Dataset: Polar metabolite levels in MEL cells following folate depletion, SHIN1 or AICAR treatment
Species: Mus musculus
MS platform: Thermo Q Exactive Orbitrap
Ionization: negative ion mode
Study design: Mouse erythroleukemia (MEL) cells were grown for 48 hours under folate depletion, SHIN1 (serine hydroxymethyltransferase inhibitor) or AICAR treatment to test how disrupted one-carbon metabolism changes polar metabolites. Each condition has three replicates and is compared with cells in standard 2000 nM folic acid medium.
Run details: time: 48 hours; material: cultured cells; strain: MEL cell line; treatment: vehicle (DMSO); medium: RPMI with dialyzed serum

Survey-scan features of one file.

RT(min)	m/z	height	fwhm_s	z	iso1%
12.01	287.953	7.0e5	16	-	-
12.01	318.083	2.3e5	34	-	-
12.01	128.983	1.8e5	16	-	-
12.01	198.954	1.7e5	32	-	-
12.01	308.978	1.5e5	23	-	-
12.01	314.946	1.1e5	16	-	-
12.01	315.046	9.6e4	21	-	-
12.01	102.056	7.9e4	41	-	-
12.01	349.041	7.5e4	18	-	-
12.04	247.057	2.7e5	11	-	-
12.04	261.072	2.3e5	14	-	-
12.04	275.017	1.8e5	14	-	-
12.04	558.038	1.7e5	9	-	-
12.04	709.115	1.5e5	11	-	-
12.04	594.925	1.5e5	11	-	-
12.04	160.025	1.3e5	28	-	-
12.04	376.052	1.1e5	18	-	-
12.04	229.046	9.0e4	14	-	-
12.04	303.035	8.9e4	11	-	-
12.04	554.123	7.0e4	14	-	-
12.04	139.015	6.8e4	11	-	-
12.08	258.974	2.4e5	14	-	-
12.08	293.051	2.2e5	18	-	-
12.08	138.970	1.7e5	12	-	-
12.08	217.035	1.7e5	23	-	-
12.08	252.914	1.2e5	7	-	-
12.08	322.971	1.2e5	18	-	-
12.08	309.046	9.7e4	16	-	-
12.12	496.987	9.6e5	12	1	10
12.12	304.982	8.5e5	9	-	-
12.12	518.956	3.8e5	12	1	24
12.12	98.956	2.7e5	9	-	-
12.12	343.993	2.6e5	9	-	-
12.12	302.966	2.3e5	9	-	-
12.12	434.025	2.2e5	9	-	-
12.12	602.897	2.1e5	9	-	-
12.12	118.942	1.6e5	12	-	-
12.12	174.937	1.4e5	9	-	-
12.12	270.025	7.9e4	49	-	-
12.12	232.046	7.0e4	9	-	-
12.14	501.934	1.1e5	9	-	-
12.16	252.959	8.8e5	14	-	-
12.16	288.987	7.0e5	9	-	-
12.16	246.025	6.4e5	14	-	-
12.16	85.029	6.2e5	9	-	-
12.16	293.997	5.8e5	30	-	-
12.16	90.971	5.7e5	35	-	-
12.16	336.049	5.5e5	9	-	-
12.16	78.959	5.4e5	14	-	-
12.16	347.025	5.2e5	18	1	9
12.16	442.017	5.1e5	16	-	-
12.16	392.903	4.9e5	14	1	19
12.16	111.020	4.5e5	16	-	-
12.16	520.907	3.8e5	11	-	-
12.16	494.446	3.3e5	11	2	68
12.16	323.028	3.2e5	16	-	-
12.16	522.940	2.5e5	16	-	-
12.16	526.910	2.2e5	18	1	26
12.16	436.956	2.2e5	11	-	-
12.16	505.431	2.0e5	7	1	19
12.16	318.046	1.3e5	58	-	-
12.16	211.001	1.2e5	14	-	-
12.16	158.925	1.1e5	16	-	-
12.16	359.989	1.0e5	14	-	-
12.16	296.990	9.7e4	28	-	-
12.16	299.955	9.3e4	14	-	-
12.16	200.993	8.8e4	9	-	-
12.16	512.920	8.4e4	10	2	65
12.16	253.462	7.8e4	11	-	-
12.16	500.959	7.6e4	8	1	52
12.16	417.021	7.1e4	9	-	-
12.16	362.084	6.8e4	9	-	-
12.20	290.967	8.4e5	16	-	-
12.20	87.009	6.2e5	9	-	-
12.20	421.959	5.5e5	12	2	28
12.20	259.022	4.6e5	14	-	-
12.20	844.931	1.9e5	12	-	-
12.20	74.994	1.3e5	42	-	-
12.20	406.992	1.3e5	9	-	-
12.20	696.959	1.3e5	9	-	-
12.20	434.087	1.3e5	9	-	-
12.20	359.953	1.2e5	9	-	-
12.20	241.011	1.2e5	18	-	-
12.20	358.960	1.1e5	9	-	-
12.20	260.966	1.1e5	14	-	-
12.20	674.934	8.6e4	9	-	-
12.20	446.037	8.1e4	9	-	-
12.20	376.935	7.8e4	14	-	-
12.20	390.036	7.8e4	9	-	-
12.24	212.989	9.5e5	14	1	13
12.24	96.969	7.5e5	9	-	-
12.24	230.999	6.7e5	14	1	12
12.24	191.010	6.3e5	18	-	-
12.24	191.027	5.0e5	16	-	-
12.24	335.042	3.1e5	18	-	-
12.24	217.016	3.0e5	18	-	-
12.24	391.032	2.4e5	12	-	-
12.24	314.015	2.4e5	21	-	-
12.24	191.008	2.2e5	16	-	-
12.24	126.988	1.8e5	14	-	-
12.24	678.987	1.8e5	12	-	-
12.24	191.091	1.3e5	9	-	-
12.24	246.977	1.3e5	14	-	-
12.24	191.034	1.2e5	18	-	-
12.24	360.958	9.1e4	16	-	-
12.24	169.492	7.9e4	12	-	-
12.24	542.927	7.2e4	16	-	-
12.27	360.970	5.9e5	18	-	-
12.27	264.951	2.5e5	30	-	-
12.27	213.001	1.5e5	16	-	-
12.27	398.955	1.0e5	18	-	-
12.27	191.005	1.0e5	16	-	-
12.27	379.032	9.2e4	18	-	-
12.31	423.022	8.0e5	9	-	-
12.31	407.027	4.8e5	9	-	-
12.31	231.014	4.3e5	21	1	11
12.31	351.037	3.5e5	9	-	-
12.31	422.026	2.0e5	9	-	-
12.31	316.067	1.2e5	16	-	-
12.31	406.031	1.1e5	9	-	-
12.35	259.009	4.3e5	18	1	14
12.35	450.947	2.4e5	23	1	31
12.35	125.024	1.5e5	76	-	-
12.39	371.974	4.5e5	26	-	-
12.39	205.035	1.0e5	16	-	-
12.39	493.452	8.0e4	12	-	-
12.39	154.014	7.7e4	21	-	-
12.43	368.999	7.5e5	14	1	9
12.43	89.024	6.6e5	60	-	-
12.43	145.014	5.6e5	19	1	7
12.43	604.070	5.2e5	14	1	23
12.43	134.047	4.9e5	74	-	-
12.43	388.052	1.2e5	21	-	-
12.43	301.531	1.2e5	12	-	-
12.43	312.007	9.6e4	21	-	-
12.43	183.996	9.3e4	16	-	-
12.43	249.025	9.2e4	16	-	-
12.43	638.032	8.9e4	14	-	-
12.43	421.467	8.8e4	12	-	-
12.43	161.045	8.0e4	26	-	-
12.43	357.065	7.5e4	12	-	-
12.43	167.521	6.8e4	9	-	-
12.47	402.011	5.8e5	14	1	10
12.47	260.474	5.2e5	14	2	22
12.47	252.468	4.7e5	16	-	-
12.47	361.041	4.2e5	16	1	14
12.47	176.527	3.6e5	12	-	-
12.47	291.035	3.0e5	37	1	12
12.47	358.041	2.8e5	23	1	13
12.47	248.041	2.6e5	12	-	-
12.47	521.956	2.5e5	14	1	19
12.47	492.961	2.3e5	14	-	-
12.47	376.042	1.4e5	14	-	-
12.47	204.051	1.2e5	12	-	-
12.47	377.047	1.1e5	16	-	-
12.47	390.981	1.0e5	21	-	-
12.47	346.041	9.5e4	42	-	-
12.47	288.949	9.1e4	43	-	-
12.47	110.036	8.1e4	14	-	-
12.47	230.529	7.8e4	7	-	-
12.47	318.511	7.5e4	9	-	-
12.47	429.004	6.9e4	9	-	-
12.47	421.062	6.8e4	19	-	-
12.51	99.009	4.4e5	143	-	-
12.51	127.003	3.0e5	26	-	-
12.51	154.998	2.5e5	123	-	-
12.51	525.925	1.4e5	16	-	-
12.51	186.041	1.1e5	26	-	-
12.51	128.983	1.0e5	96	-	-
12.51	233.030	9.8e4	14	-	-
12.51	537.934	9.6e4	16	-	-
12.51	359.026	8.1e4	30	-	-
12.55	175.024	6.5e5	16	1	7
12.55	274.020	3.4e5	16	1	10
12.55	331.030	2.7e5	26	1	15
12.55	230.030	1.3e5	16	-	-
12.55	299.052	1.3e5	14	-	-
12.55	247.009	1.3e5	14	-	-
12.55	286.056	1.1e5	14	-	-
12.55	299.463	7.9e4	14	-	-
12.55	494.041	7.0e4	19	-	-
12.58	124.988	2.3e5	16	-	-
12.58	333.046	1.6e5	30	-	-
12.58	288.036	8.8e4	63	-	-
12.58	371.025	8.4e4	21	-	-
12.62	346.078	5.5e5	19	1	13
12.62	318.083	4.4e5	21	1	13
12.62	154.965	3.8e5	14	-	-
12.62	197.986	2.7e5	16	-	-
12.62	307.030	2.3e5	21	-	-
12.62	261.025	1.5e5	52	-	-
12.62	422.026	7.6e4	7	-	-
12.62	204.015	7.4e4	19	-	-
12.62	98.967	7.3e4	90	-	-
12.62	292.067	6.8e4	21	-	-
12.66	116.983	6.0e5	19	-	-
12.66	412.050	6.8e4	16	-	-
12.70	289.020	1.8e5	21	-	-
12.70	317.062	1.4e5	16	-	-
12.74	331.042	3.8e5	19	1	14
